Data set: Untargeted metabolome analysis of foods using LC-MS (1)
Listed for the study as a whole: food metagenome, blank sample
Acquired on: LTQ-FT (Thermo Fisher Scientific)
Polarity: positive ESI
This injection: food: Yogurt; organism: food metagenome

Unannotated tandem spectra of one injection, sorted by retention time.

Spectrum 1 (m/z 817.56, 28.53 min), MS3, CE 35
728.4872 100
710.4406 85
471.4301 56
599.6646 39
661.5521 35
799.3896 25
453.2696 17
446.2851 9
574.4401 8
671.7484 8
711.4744 6
653.5720 6
693.3841 5
782.7283 4
662.3058 4
670.2307 4
435.8149 4
501.3750 3

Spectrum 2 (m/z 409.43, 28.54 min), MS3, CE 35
400.6683 100
365.0811 28
286.2994 20
331.1993 19
383.3095 19
373.9336 18
355.8811 13
157.2716 13
175.2109 12
315.0352 11
201.0164 11
376.0310 10
279.1477 9
354.4226 8
216.0316 4
336.9824 3
372.5714 3
380.9152 3

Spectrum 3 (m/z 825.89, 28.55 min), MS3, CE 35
814.3425 100
748.1115 98
451.2229 73
759.3106 59
693.5136 47
771.6736 44
674.2885 35
804.8728 32
770.5460 29
802.4705 23
271.2742 11
786.0002 10
720.3546 10
452.3535 10
591.4792 8
287.4363 7
750.3979 4

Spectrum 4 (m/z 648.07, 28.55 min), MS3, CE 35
372.4601 100
451.3835 89
636.5545 88
500.2654 64
606.1674 60
227.1853 45
508.8757 44
598.6725 41
316.0887 38
624.5944 33
282.1669 23
306.4070 16
594.0950 14
304.0830 10
229.3815 10

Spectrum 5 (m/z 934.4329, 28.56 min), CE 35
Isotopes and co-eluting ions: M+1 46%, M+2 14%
769.3243 100
751.3882 98
752.3668 66
787.4318 64
746.4087 58
670.3008 50
770.4319 49
652.3617 37
653.3223 36
788.3903 36
747.4186 32
599.3470 23
671.3033 22
688.3324 20
581.3367 16
916.5281 14
753.3931 12
600.4261 11
654.3813 10
582.2689 9
917.4918 8
689.3532 8
733.3358 8
617.4763 7
564.2932 6
563.2433 5
734.4359 5
881.4875 5
724.3699 5
742.2829 4
429.3486 4
500.3328 4
898.4488 4
618.5051 3
725.4343 3
759.3557 3

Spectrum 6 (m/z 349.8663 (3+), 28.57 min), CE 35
409.4627 100
475.0229 52
230.9975 7
203.1350 7
155.0895 4

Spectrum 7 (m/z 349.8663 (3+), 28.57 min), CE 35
409.5066 100
475.0518 52
203.1363 9
230.9923 6
410.4047 6
476.0820 5
155.0535 4

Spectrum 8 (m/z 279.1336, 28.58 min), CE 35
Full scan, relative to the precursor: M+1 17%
262.0767 100
115.9195 48
135.9611 23

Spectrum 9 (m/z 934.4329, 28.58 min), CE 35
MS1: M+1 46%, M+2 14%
752.4271 100
753.3809 98
770.3677 77
788.5908 66
771.3788 65
747.4246 52
671.3460 48
653.3508 44
748.4194 42
654.3532 40
789.5198 39
787.7757 27
672.3237 26
751.4510 24
918.4133 23
769.4333 23
582.3968 22
600.3411 22
670.3502 21
754.3589 17
917.3691 16
655.2910 15
601.3431 15
583.3808 13
689.4061 12
599.2926 11
652.3897 10
618.4257 10
746.4471 10
581.1585 9
635.3807 7
900.4132 7
734.3654 6
735.6457 6
882.4240 6
690.2861 5

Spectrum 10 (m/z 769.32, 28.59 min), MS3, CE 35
751.3948 100
752.3981 46
670.3157 32
653.1717 27
733.5231 12
599.2460 11
734.2873 7
652.4056 7
582.0693 7
724.4342 5
470.2526 5
725.7039 4
623.2637 3
617.5613 3
750.7439 3

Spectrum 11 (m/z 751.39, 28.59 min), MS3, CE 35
652.3701 100
733.4555 20
723.4490 18
581.2227 11
563.2735 10
715.4371 8
634.3455 7
707.2957 6
635.3550 5
734.4735 4
624.4006 3

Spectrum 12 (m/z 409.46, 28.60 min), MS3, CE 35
331.3394 100
400.5907 83
364.8230 57
391.7415 44
355.9726 28
373.8394 27
156.9878 22
200.9491 17
365.4299 13
346.8182 11
128.9589 11
216.1568 10
376.8946 10
322.3611 10
392.3420 7
228.0509 5
380.8622 5
347.4461 5
338.2628 4
244.2328 4
372.1615 4
287.7443 3
155.1903 3
341.7740 3

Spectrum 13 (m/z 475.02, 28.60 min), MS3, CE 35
430.5180 100
381.0301 50
409.3838 49
466.0959 43
421.4878 37
288.1491 28
189.0672 20
347.2345 19
446.2392 17
357.0343 9
201.0078 9
407.4771 8
219.2277 8
331.5388 8
450.7922 8
439.1898 7
428.5481 6
439.9440 6
345.2410 6
289.1142 5
466.8696 4
467.5910 4
417.4252 4
371.7136 4
416.6568 3
202.0263 3
375.1392 3
443.4832 3
206.0124 3

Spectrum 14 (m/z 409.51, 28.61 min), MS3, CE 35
331.1923 100
365.0711 88
400.3451 60
373.8639 40
400.9487 35
355.8268 32
347.1310 25
201.0687 20
392.0340 18
348.6149 15
156.9004 13
198.3194 12
385.3951 11
356.6344 10
216.2119 9
129.0972 9
331.8099 7
377.3443 6
342.3727 6
322.8916 5

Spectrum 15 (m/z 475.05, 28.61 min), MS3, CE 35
430.4772 100
380.8885 38
409.2742 33
439.4052 22
465.9553 22
446.2621 19
466.5781 19
409.9482 18
421.3748 18
201.1339 12
347.1792 8
357.1113 7
457.3172 7
451.1186 7
431.4769 6
440.2398 6
188.9161 6
288.2986 6
289.3701 5
371.9554 5
348.3778 5
247.3413 5
412.0689 5
454.5969 3
381.6632 3
364.9130 3

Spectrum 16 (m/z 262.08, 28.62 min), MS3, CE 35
234.0528 100
147.0143 38
120.9647 16
114.0312 10
220.1461 9
216.1713 7

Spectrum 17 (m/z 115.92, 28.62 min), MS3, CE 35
69.8245 100

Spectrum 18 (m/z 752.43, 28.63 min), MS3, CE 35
653.4360 100
652.4300 28
716.2980 22
734.6393 22
708.4407 12
422.4599 9
282.6319 7
707.2337 6
370.9622 5
724.8748 4
617.2253 4

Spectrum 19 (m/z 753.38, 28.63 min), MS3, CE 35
654.4706 100
653.5795 43
735.2906 31
725.4099 25
717.4262 16
709.5976 13
624.5917 8
453.2770 8
503.4714 7
567.5217 6
636.3729 5
707.2269 4
303.0667 4
564.5193 4
583.2389 4
545.3110 4
736.1291 4
565.5450 4
646.8624 3
412.2381 3
617.4399 3

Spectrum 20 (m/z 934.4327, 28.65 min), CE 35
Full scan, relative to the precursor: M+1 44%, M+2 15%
752.3812 100
770.4538 82
751.4744 68
788.3750 66
769.3937 61
747.5174 51
746.3640 51
653.3060 47
670.2189 45
787.4018 44
671.2667 31
652.3845 24
599.3202 24
917.4582 21
753.3848 20
654.3938 16
582.2943 14
600.3204 12
688.3556 11
734.3796 8
581.3119 8
617.3071 8
916.4284 7
742.9209 7
899.3447 6
689.4633 6
565.2732 6
500.3145 5
564.2458 5
760.5251 5
725.3097 5
733.3467 4
759.3746 4
735.3312 4
881.3263 4
618.3619 3

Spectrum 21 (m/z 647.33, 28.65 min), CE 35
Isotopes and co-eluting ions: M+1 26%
629.3845 100
516.3443 38
448.3096 20
429.2590 17
498.3373 17
527.3651 14
612.3425 13
430.3730 12
411.1283 12
611.3087 11
630.3595 8
482.3403 8
464.2352 7
528.5201 7
347.2779 6
594.2159 6
637.6840 5
394.3416 5
483.3199 5
518.4015 4
632.3533 4
317.1601 4
465.3036 4
481.1368 3

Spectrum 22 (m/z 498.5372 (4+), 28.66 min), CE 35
620.6345 100
583.0311 44
437.3974 7
465.7182 6
549.9078 6
1963.7638 5
1950.5588 5
621.2846 4
1989.2977 3

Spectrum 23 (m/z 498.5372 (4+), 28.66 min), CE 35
620.7347 100
583.0601 45
465.7673 10
437.5157 7
550.0893 7

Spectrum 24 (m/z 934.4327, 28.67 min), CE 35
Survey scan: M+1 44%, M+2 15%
753.3920 100
770.4014 60
788.1843 53
769.7075 52
752.5140 51
747.4320 46
789.4659 44
671.2792 41
771.4709 38
672.2972 26
748.3943 24
653.3760 22
670.3317 20
654.2634 19
751.5287 18
565.4774 17
746.4792 17
582.2740 16
584.3344 16
918.3670 15
900.4457 13
655.4208 12
917.5219 12
734.5101 10
600.5244 10
564.4294 9
652.5120 9
735.4349 8
601.4175 7
688.3270 6
899.3795 6
918.9958 6
760.7341 6
754.4822 6
724.2558 6
618.5363 5

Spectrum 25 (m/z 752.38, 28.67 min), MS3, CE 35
653.3983 100
734.5232 42
652.3323 35
724.3642 20
582.3425 11
564.4305 10
716.2411 8
708.1386 8
635.1578 6
554.4001 5
733.4942 5
636.4415 5
723.3627 4
581.2064 4
735.5451 4
471.5936 3

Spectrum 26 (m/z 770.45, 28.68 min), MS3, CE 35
752.3898 100
753.2195 48
654.2669 32
671.3492 24
734.3137 21
735.2921 20
636.0443 15
725.3910 10
653.2801 10
670.4439 10
669.3839 10
717.3006 10
641.1918 8
663.9960 8
582.2369 7
624.5239 6
618.5381 5
662.6154 5
540.3903 5
435.2310 4
671.9796 4
600.2940 4
453.2426 3
583.6931 3
709.8102 3

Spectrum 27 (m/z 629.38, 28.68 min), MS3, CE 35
430.3354 100
611.4278 83
612.4543 48
594.2294 29
480.2324 25
498.3881 12
347.1566 7
412.2030 7
411.2545 7
481.3504 7
265.6648 6
413.2432 6
595.4086 6
501.2900 5
282.2746 4
483.3514 4
585.4159 4
329.2849 4
266.4258 4
230.1982 3
330.2458 3
301.1866 3
394.4258 3

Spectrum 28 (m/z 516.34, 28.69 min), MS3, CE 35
498.3923 100
317.2718 45
481.1288 32
499.3648 29
370.1458 26
480.0961 24
454.0634 20
300.4667 15
200.0168 8
212.8786 8
287.4846 7
256.3151 6
229.9805 6
215.9090 6
199.2384 6
281.9757 6
456.3658 4

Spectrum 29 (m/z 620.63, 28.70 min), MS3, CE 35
611.3395 100
582.9152 79
587.6357 77
608.9479 58
581.8846 44
605.6928 27
563.7122 25
577.7904 25
519.4797 22
544.6207 19
576.9825 17
520.9119 14
454.2697 12
603.0345 11
501.2497 10
600.2308 10
573.6556 9
539.9567 9
515.2819 9
365.3411 8
567.8762 8
572.1487 8
557.9736 8
354.9348 8
568.7992 7
549.6213 7
578.5949 7
583.8340 7
225.9398 7
564.6171 6
543.6010 5
590.6749 5
554.4964 4
604.8061 4
550.4540 4
337.9562 4

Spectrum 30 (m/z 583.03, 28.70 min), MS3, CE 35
571.2944 100
573.7377 72
550.0669 57
567.4385 37
526.4555 28
519.5236 28
507.2951 24
365.6587 15
540.1779 13
355.1381 11
496.9977 11
502.0491 11
529.6915 11
544.7006 11
493.2625 10
520.1472 9
562.1172 8
568.2867 8
491.5842 7
436.3413 7
454.5170 7
576.7844 6
502.9875 6
547.9569 6
551.1096 6
505.5393 6
509.4442 6
566.0038 6
437.1481 5
425.9898 5
483.8978 5
547.0298 5
478.3460 5
366.4598 5
254.1899 4
546.4285 4

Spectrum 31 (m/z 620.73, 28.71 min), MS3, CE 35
587.7864 100
609.0306 79
583.2267 52
611.3262 38
582.4838 34
605.6308 28
550.0104 18
603.1674 18
577.5845 17
519.3500 14
521.6190 14
544.5156 12
609.8991 12
563.8591 10
454.4564 8
573.0530 8
558.5052 8
586.1662 7
554.8622 6
365.3420 6
559.5799 6
583.8996 6
576.7972 5
567.6818 4
520.1998 4
209.2490 4
498.1071 4
551.4584 4
612.4483 4
351.5960 4
453.5139 3
512.5147 3
568.5474 3
499.1352 3

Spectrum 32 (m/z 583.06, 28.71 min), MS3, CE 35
571.4138 100
544.7543 82
573.5551 70
550.3074 55
526.5204 29
540.1397 28
520.3619 24
483.8017 19
507.3121 19
568.3867 17
567.5684 17
539.1088 16
498.1536 15
491.9803 14
365.3749 14
226.1232 13
519.4762 13
510.7195 12
366.2516 12
562.4302 12
534.6237 11
464.7659 8
501.6766 8
479.4028 8
270.7757 7
525.3945 6
400.3034 6
254.1862 6
538.3160 5
337.9565 4
547.4680 4
300.8751 4
337.0895 4
468.5654 4
383.3154 3
454.2696 3

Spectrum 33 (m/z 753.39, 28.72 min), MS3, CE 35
654.3687 100
735.4247 52
653.4266 47
725.3685 35
709.4346 14
583.2425 13
581.9043 7
736.3290 5
540.1409 5
564.4523 4
636.3329 4
324.5210 4
541.5326 4
610.5143 4
284.0829 4
635.0894 3
618.8500 3
717.7996 3
565.2280 3

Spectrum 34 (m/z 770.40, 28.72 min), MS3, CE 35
752.3553 100
654.3290 49
671.2785 41
753.3146 33
725.4722 16
734.3929 15
582.1399 13
600.3428 11
735.2419 9
717.5120 7
689.5391 5
653.3688 3

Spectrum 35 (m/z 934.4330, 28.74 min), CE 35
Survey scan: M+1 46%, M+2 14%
751.3892 100
769.3777 75
787.4603 58
746.4567 49
670.2722 42
652.3107 30
599.3549 17
653.3370 16
752.4376 16
916.5151 15
581.3662 13
688.3643 11
733.4111 7
617.4012 6
634.4247 5
880.4241 4
564.4363 4
898.4225 4
563.4113 3
582.4206 3

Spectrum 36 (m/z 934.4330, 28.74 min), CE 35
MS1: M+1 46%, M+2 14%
751.3770 100
769.3627 89
752.3981 86
787.3631 75
770.3710 60
746.4822 56
670.2510 54
788.4581 47
653.3546 43
747.4845 34
652.3211 33
671.3531 31
917.5256 20
599.2308 19
916.4748 17
581.3391 16
688.3699 14
753.4130 12
582.3991 12
654.4001 12
617.2785 10
733.3598 8
898.4428 7
600.3010 7
689.4266 6
563.4429 5
724.3762 5
734.3649 5
742.3751 4
741.3521 4
634.5282 4
759.4160 4
635.4219 4
899.3636 4
429.1179 4
564.2927 3

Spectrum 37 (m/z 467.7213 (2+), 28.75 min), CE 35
787.3568 100
617.3595 58
449.7357 27
769.4244 24
318.0611 22
599.4142 16
458.7367 12
688.3448 12
751.4269 12
746.5152 11
447.2121 9
488.3320 9
148.0360 8
670.2972 6
247.1801 5
394.2444 4
581.3785 4
455.6224 3
548.3926 3

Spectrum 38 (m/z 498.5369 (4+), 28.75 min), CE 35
620.7374 100
583.0392 48
465.7933 8
437.4167 6
549.9125 5
1985.4690 3

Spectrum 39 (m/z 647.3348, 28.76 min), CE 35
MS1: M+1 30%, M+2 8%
629.3553 100
516.2731 38
448.2641 27
498.3129 24
611.4409 19
429.1697 17
612.4429 13
411.1843 12
430.1861 10
630.3847 8
527.3710 7
230.1742 7
347.2642 6
394.2956 5
594.4166 4
412.1199 4
637.9295 4
518.6010 4
483.4280 3
481.1237 3
482.2840 3
480.3046 3
499.3707 3

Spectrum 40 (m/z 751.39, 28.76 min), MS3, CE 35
652.4696 100
733.3654 36
651.8611 17
723.4800 14
734.3484 12
581.4362 9
707.3264 8
715.3162 6
689.2636 4
540.2405 4
535.1727 4
617.3157 4
522.3058 4
